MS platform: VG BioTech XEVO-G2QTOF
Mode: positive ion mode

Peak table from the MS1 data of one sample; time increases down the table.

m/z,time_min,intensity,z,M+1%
171.149,11.87,4.3e2,-,-
815.516,11.87,3.3e2,-,-
707.383,11.87,3.1e2,1,68
121.064,11.87,2.9e2,-,-
236.144,11.87,2.2e2,-,-
267.266,11.87,2.1e2,-,-
365.157,11.87,2.0e2,-,-
122.922,11.87,1.2e2,-,-
200.163,11.89,3.6e2,-,-
637.403,11.89,3.0e2,-,-
748.414,11.89,2.4e2,-,-
413.175,11.89,1.8e2,-,-
104.109,11.90,4.4e2,-,-
335.198,11.90,3.8e2,-,-
613.483,11.90,3.1e2,-,-
347.178,11.90,2.6e2,-,-
526.221,11.91,3.3e2,-,-
1057.700,11.91,1.6e2,-,-
593.289,11.91,1.6e2,-,-
233.078,11.92,3.7e2,-,-
1013.675,11.92,3.3e2,-,-
1014.694,11.92,2.0e2,1,34
515.849,11.92,1.7e2,-,-
809.562,11.92,1.4e2,-,-
765.505,11.92,1.3e2,-,-
526.327,11.94,8.6e2,-,-
925.632,11.94,7.4e2,-,-
171.152,11.94,3.6e2,-,-
515.859,11.94,3.4e2,-,-
516.349,11.94,2.6e2,-,-
570.351,11.94,2.1e2,1,57
246.119,11.94,1.8e2,-,-
526.242,11.94,1.7e2,-,-
471.293,11.94,1.4e2,-,-
509.234,11.94,1.3e2,-,-
526.318,11.95,8.2e2,2,47
925.621,11.95,7.7e2,1,55
504.298,11.95,6.4e2,1,41
970.658,11.95,3.5e2,-,-
549.330,11.95,2.4e2,-,-
1014.663,11.95,1.7e2,1,83
549.839,11.95,1.4e2,-,-
391.281,11.95,1.2e2,-,-
504.308,11.96,8.6e2,-,-
548.328,11.96,5.8e2,2,47
351.188,11.96,4.1e2,-,-
925.599,11.96,3.9e2,-,-
526.310,11.96,3.3e2,-,-
367.195,11.96,3.0e2,-,-
200.160,11.96,2.5e2,-,-
493.837,11.96,2.3e2,-,-
621.273,11.96,2.1e2,-,-
971.638,11.96,2.1e2,-,-
143.126,11.96,2.1e2,-,-
321.130,11.96,1.7e2,-,-
429.235,11.96,1.6e2,-,-
189.954,11.96,1.6e2,-,-
354.414,11.97,3.5e2,-,-
353.203,11.97,2.5e2,-,-
482.293,11.97,2.4e2,-,-
527.308,11.97,2.3e2,-,-
124.088,11.97,2.2e2,-,-
170.095,11.97,2.1e2,-,-
633.441,11.97,1.5e2,-,-
904.696,11.97,1.4e2,-,-
129.111,11.97,1.3e2,-,-
187.126,11.97,1.2e2,-,-
749.515,12.01,8.7e2,-,-
837.568,12.01,8.6e2,1,44
349.179,12.01,5.1e2,-,-
969.654,12.01,5.1e2,-,-
607.291,12.01,5.0e2,-,-
728.589,12.01,3.4e2,-,-
1013.658,12.01,2.9e2,-,-
277.106,12.01,1.8e2,-,-
353.214,12.01,1.8e2,-,-
231.103,12.02,2.8e2,-,-
494.347,12.02,1.5e2,2,96
182.194,12.02,1.3e2,-,-
617.433,12.03,7.7e2,1,35
661.467,12.03,7.6e2,-,-
793.567,12.03,3.7e2,-,-
772.614,12.03,2.8e2,-,-
242.286,12.03,2.2e2,-,-
226.171,12.03,2.0e2,-,-
527.233,12.03,1.8e2,-,-
751.527,12.03,1.6e2,-,-
399.197,12.03,1.4e2,-,-
529.386,12.04,5.2e2,-,-
926.637,12.04,4.0e2,1,27
838.586,12.04,3.6e2,1,49
349.185,12.04,2.9e2,-,-
1013.695,12.04,2.1e2,-,-
70.065,12.04,1.4e2,-,-
573.404,12.05,4.1e2,-,-
640.538,12.05,2.8e2,-,-
363.157,12.05,2.1e2,-,-
526.232,12.05,1.8e2,-,-
508.454,12.05,1.6e2,-,-
794.522,12.05,1.4e2,-,-
594.284,12.05,1.2e2,-,-
354.410,12.06,4.9e2,-,-
351.191,12.06,4.1e2,-,-
750.530,12.06,3.8e2,-,-
816.648,12.06,1.3e2,-,-
365.172,12.07,2.5e2,-,-
122.924,12.07,2.2e2,-,-
618.458,12.07,2.2e2,-,-
275.125,12.07,2.1e2,-,-
663.461,12.07,1.9e2,-,-
189.958,12.07,1.5e2,-,-
184.987,12.07,1.4e2,-,-
617.441,12.08,7.7e2,-,-
573.417,12.08,3.7e2,-,-
140.105,12.08,1.6e2,-,-
142.096,12.08,1.5e2,-,-
138.089,12.08,1.4e2,-,-
153.140,12.09,4.9e2,-,-
226.180,12.09,4.7e2,-,-
182.189,12.09,2.6e2,-,-
969.671,12.09,1.7e2,-,-
552.479,12.09,1.3e2,-,-
130.158,12.10,4.2e2,-,-
354.403,12.10,3.4e2,-,-
574.415,12.10,2.6e2,-,-
351.199,12.10,2.5e2,-,-
235.179,12.10,2.3e2,-,-
415.181,12.10,1.4e2,-,-
242.282,12.11,2.0e2,-,-
383.187,12.11,2.0e2,-,-
485.307,12.11,1.2e2,-,-
326.381,12.11,1.2e2,-,-
365.156,12.14,2.3e2,-,-
234.956,12.14,1.3e2,-,-
465.340,12.15,9.0e2,-,-
349.172,12.15,4.0e2,-,-
367.191,12.15,3.4e2,-,-
365.180,12.15,1.7e2,-,-
102.071,12.15,1.3e2,-,-
135.087,12.15,1.3e2,-,-
427.379,12.16,4.6e2,-,-
645.248,12.16,2.5e2,-,-
429.244,12.16,2.0e2,-,-
399.195,12.16,1.9e2,-,-
621.281,12.16,1.9e2,-,-
170.094,12.16,1.8e2,-,-
251.183,12.16,1.7e2,-,-
701.535,12.16,1.4e2,-,-
897.603,12.16,1.3e2,-,-
130.155,12.17,2.5e2,-,-
527.219,12.17,1.5e2,-,-
158.152,12.17,1.3e2,-,-
607.301,12.18,4.1e2,-,-
231.099,12.18,2.5e2,-,-
321.140,12.18,2.1e2,-,-
837.599,12.18,1.3e2,-,-
273.110,12.19,1.8e2,-,-
565.140,12.19,1.6e2,-,-
284.329,12.21,3.2e2,-,-
202.181,12.21,2.1e2,-,-
509.232,12.21,1.6e2,-,-
207.155,12.21,2.6e2,-,-
608.284,12.21,1.9e2,-,-
375.214,12.21,1.5e2,-,-
279.092,12.22,1.7e2,-,-
100.075,12.22,1.6e2,-,-
425.164,12.22,1.4e2,-,-
526.231,12.23,1.9e2,-,-
171.146,12.24,3.4e2,-,-
399.178,12.24,1.2e2,-,-
242.285,12.27,2.7e2,-,-
187.129,12.27,2.0e2,-,-
140.106,12.27,1.9e2,-,-
111.088,12.27,1.8e2,-,-
383.185,12.27,1.7e2,-,-
236.963,12.28,4.5e2,-,-
381.164,12.28,2.2e2,-,-
413.179,12.28,1.5e2,-,-
317.135,12.28,1.4e2,-,-
607.283,12.29,3.3e2,-,-
367.194,12.29,2.8e2,-,-
198.148,12.29,2.0e2,-,-
233.072,12.29,1.9e2,-,-
142.096,12.29,1.3e2,-,-
369.198,12.29,1.3e2,-,-
365.164,12.30,3.9e2,-,-
202.177,12.31,3.3e2,-,-
143.123,12.31,3.0e2,-,-
338.340,12.31,1.5e2,-,-
279.098,12.31,1.5e2,-,-
171.151,12.32,3.5e2,-,-
170.098,12.32,2.6e2,-,-
275.128,12.32,2.1e2,-,-
347.177,12.32,1.6e2,-,-
409.171,12.32,1.4e2,-,-
289.140,12.34,5.8e2,-,-
182.192,12.34,1.7e2,-,-
645.247,12.34,1.6e2,-,-
199.181,12.34,1.3e2,-,-
121.064,12.35,3.5e2,-,-
189.961,12.35,2.0e2,-,-
236.147,12.35,1.8e2,-,-
337.214,12.35,1.7e2,-,-
422.301,12.35,1.6e2,-,-
399.202,12.36,1.3e2,-,-
367.192,12.38,3.6e2,-,-
229.139,12.38,1.6e2,-,-
351.193,12.41,6.1e2,-,-
335.196,12.41,4.1e2,-,-
236.143,12.41,2.5e2,-,-
321.131,12.41,2.1e2,-,-
284.334,12.41,2.1e2,-,-
236.962,12.42,3.1e2,-,-
254.155,12.42,2.9e2,-,-
541.221,12.42,2.4e2,-,-
102.091,12.42,1.6e2,-,-
331.156,12.42,1.4e2,-,-
349.175,12.43,4.1e2,-,-
354.404,12.43,3.6e2,-,-
202.182,12.43,3.3e2,-,-
231.094,12.43,2.6e2,-,-
136.021,12.43,2.2e2,-,-
273.107,12.43,1.8e2,-,-
379.149,12.43,1.5e2,-,-
130.158,12.44,5.0e2,-,-
349.185,12.44,3.5e2,-,-
112.089,12.44,3.0e2,-,-
235.180,12.44,2.0e2,-,-
143.128,12.45,1.6e2,-,-
251.192,12.45,1.5e2,-,-
246.119,12.45,1.5e2,-,-
721.487,12.46,1.9e2,-,-
351.204,12.47,2.7e2,-,-
569.360,12.48,4.1e2,-,-
705.138,12.49,2.0e2,-,-
139.916,12.49,1.5e2,-,-
200.171,12.49,1.5e2,-,-
236.965,12.51,5.4e2,-,-
354.411,12.51,4.4e2,-,-
569.380,12.51,2.8e2,-,-
170.097,12.51,2.5e2,-,-
365.154,12.51,2.1e2,-,-
251.187,12.51,2.0e2,-,-
375.215,12.51,1.3e2,-,-
393.152,12.51,1.2e2,-,-
240.160,12.52,4.0e2,-,-
187.125,12.52,2.0e2,-,-
365.171,12.55,3.2e2,-,-
234.962,12.56,5.2e2,-,-
367.187,12.56,3.5e2,-,-
565.147,12.56,1.7e2,-,-
560.077,12.56,1.5e2,-,-
459.306,12.56,1.2e2,-,-
146.980,12.57,7.0e2,-,-
207.161,12.57,3.0e2,-,-
363.153,12.57,2.7e2,-,-
242.290,12.57,2.4e2,-,-
233.087,12.57,1.7e2,-,-
130.158,12.58,7.0e2,-,-
200.165,12.58,4.2e2,-,-
182.188,12.58,3.6e2,-,-
233.077,12.58,2.6e2,-,-
347.181,12.58,2.1e2,-,-
526.225,12.58,2.0e2,-,-
525.242,12.58,1.9e2,-,-
331.145,12.58,1.6e2,-,-
537.170,12.58,1.5e2,-,-
254.154,12.59,4.9e2,-,-
607.286,12.59,3.2e2,-,-
236.140,12.59,2.4e2,-,-
140.106,12.59,2.0e2,-,-
143.121,12.59,1.9e2,-,-
153.138,12.60,8.2e2,1,12
226.180,12.60,6.6e2,1,23
202.180,12.60,4.7e2,-,-
231.100,12.60,3.0e2,-,-
198.149,12.60,2.3e2,-,-
541.226,12.60,2.0e2,-,-
206.883,12.60,1.4e2,-,-
103.955,12.60,1.3e2,-,-
236.961,12.61,4.7e2,-,-
558.087,12.61,2.4e2,-,-
184.130,12.61,1.8e2,-,-
200.129,12.61,1.3e2,-,-
112.086,12.62,6.4e2,-,-
349.175,12.62,3.2e2,-,-
425.158,12.62,1.4e2,-,-
429.244,12.63,1.8e2,-,-
338.341,12.63,1.3e2,-,-
335.194,12.64,4.1e2,1,14
367.184,12.64,2.8e2,-,-
765.519,12.64,1.9e2,-,-
229.138,12.65,1.3e2,-,-
441.261,12.65,1.3e2,-,-
171.146,12.68,2.9e2,-,-
236.148,12.68,2.4e2,-,-
102.090,12.68,1.4e2,-,-
317.133,12.68,1.3e2,-,-
527.229,12.68,1.3e2,-,-
721.481,12.68,1.3e2,-,-
210.148,12.68,1.2e2,-,-
353.206,12.69,2.2e2,-,-
149.024,12.69,2.0e2,-,-
86.079,12.69,1.8e2,-,-
273.166,12.69,1.3e2,-,-
251.185,12.70,1.7e2,-,-
645.251,12.70,1.4e2,-,-
350.179,12.70,1.4e2,-,-
705.126,12.70,1.4e2,-,-
289.143,12.71,6.6e2,-,-
335.199,12.71,3.9e2,-,-
607.300,12.71,3.4e2,1,37
331.151,12.71,1.9e2,-,-
347.189,12.71,1.3e2,-,-
509.221,12.71,1.2e2,-,-
124.088,12.72,4.0e2,-,-
526.230,12.72,3.0e2,-,-
70.065,12.72,2.2e2,-,-
399.193,12.72,1.9e2,-,-
541.231,12.72,1.9e2,-,-
277.990,12.72,1.4e2,-,-
422.303,12.72,1.2e2,-,-
367.189,12.73,2.4e2,-,-
171.151,12.74,3.2e2,-,-
279.090,12.74,2.0e2,-,-
397.172,12.74,1.5e2,-,-
111.091,12.74,1.4e2,-,-
124.086,12.75,4.5e2,-,-
207.161,12.77,2.6e2,-,-
113.104,12.78,5.4e2,-,-
611.176,12.78,1.4e2,-,-
158.986,12.82,5.6e2,-,-
201.975,12.82,5.4e2,-,-
99.512,12.82,3.4e2,-,-
163.038,12.82,3.2e2,-,-
167.012,12.82,2.8e2,-,-
138.976,12.82,2.0e2,-,-
109.521,12.82,2.0e2,-,-
195.993,12.83,7.0e2,-,-
179.992,12.83,2.4e2,-,-
258.908,12.83,1.8e2,-,-
153.960,12.84,2.3e2,-,-
137.962,12.84,2.2e2,-,-
108.024,12.84,1.4e2,-,-
110.520,12.84,1.3e2,-,-
140.948,12.85,2.5e2,-,-
178.990,12.86,8.5e2,-,-
149.989,12.86,4.3e2,-,-
156.986,12.86,2.9e2,-,-
161.981,12.86,1.3e2,-,-
130.007,12.86,7.6e2,-,-
154.966,12.86,4.7e2,-,-
169.086,12.86,3.8e2,-,-
140.952,12.86,3.0e2,-,-
236.955,12.86,2.6e2,-,-
166.955,12.86,1.8e2,-,-
242.985,12.86,1.6e2,-,-
125.964,12.88,2.6e2,-,-
200.970,12.88,1.6e2,-,-
341.900,12.88,1.4e2,-,-
167.999,12.88,5.3e2,-,-
176.949,12.89,2.5e2,-,-
174.956,12.89,8.1e2,-,-
176.954,12.89,6.2e2,-,-
151.978,12.89,1.6e2,-,-
137.984,12.89,1.4e2,-,-
199.031,12.89,1.3e2,-,-
178.946,12.90,1.5e2,-,-
186.952,12.90,1.4e2,-,-
172.956,12.90,6.1e2,-,-
102.014,12.90,2.9e2,-,-
249.907,12.90,1.5e2,-,-
166.981,12.90,1.3e2,-,-
229.931,12.91,2.0e2,-,-
184.977,12.91,1.4e2,-,-
160.983,12.91,3.7e2,-,-
91.504,12.91,2.7e2,-,-
283.909,12.91,2.4e2,-,-
356.838,12.91,2.0e2,-,-
169.090,12.91,1.6e2,-,-
158.984,12.91,1.6e2,-,-
254.916,12.92,6.8e2,-,-
249.916,12.92,3.8e2,-,-
229.936,12.92,2.7e2,-,-
159.978,12.92,1.4e2,-,-
256.917,12.92,6.6e2,-,-
201.937,12.92,1.6e2,-,-
161.982,12.92,1.4e2,-,-
284.909,12.92,4.6e2,-,-
149.986,12.92,3.4e2,-,-
147.931,12.92,2.1e2,-,-
188.959,12.92,2.0e2,-,-
128.948,12.93,3.4e2,-,-
354.836,12.93,2.8e2,1,37
190.957,12.93,1.8e2,-,-
353.828,12.93,1.3e2,-,-
98.983,12.93,1.2e2,-,-
165.982,12.93,6.3e2,-,-
102.011,12.93,4.2e2,-,-
243.884,12.93,2.0e2,-,-
